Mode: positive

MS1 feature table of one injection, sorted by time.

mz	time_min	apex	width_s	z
376.021	47.51	1.3e4	25	-
266.232	47.54	1.8e4	7	-
696.468	47.54	1.7e4	101	-
711.483	47.54	1.2e4	21	-
698.484	47.54	1.1e4	17	-
235.165	47.54	1.0e4	26	-
746.505	47.54	9.5e3	42	-
1220.777	47.54	8.5e3	9	-
359.743	47.57	1.2e4	25	-
189.018	47.60	1.8e4	42	-
726.470	47.60	1.1e4	34	-
235.186	47.60	9.7e3	56	-
1120.657	47.60	8.6e3	26	-
381.035	47.63	4.9e4	60	-
327.271	47.63	2.7e4	23	-
345.282	47.63	1.6e4	47	-
961.666	47.63	8.8e3	47	-
524.371	47.67	1.8e4	23	-
189.019	47.67	9.8e3	51	-
309.997	47.70	2.6e4	29	-
609.270	47.70	2.1e4	40	-
117.589	47.70	1.2e4	21	-
359.752	47.70	1.2e4	23	-
223.467	47.73	1.1e4	14	-
1022.768	47.73	1.0e4	12	-
1122.647	47.73	9.3e3	44	-
304.636	47.73	8.6e3	28	-
188.019	47.77	2.5e4	16	-
1495.809	47.80	1.8e4	18	-
310.310	47.80	1.5e4	19	-
377.046	47.80	1.2e4	19	-
803.563	47.83	1.2e4	56	-
728.366	47.83	1.1e4	53	-
541.281	47.86	2.9e4	79	-
235.165	47.86	9.8e3	16	-
810.939	47.86	9.0e3	60	-
308.000	47.90	3.6e4	16	-
495.114	47.90	3.5e4	100	-
376.021	47.90	1.6e4	12	-
745.502	47.93	2.1e4	25	-
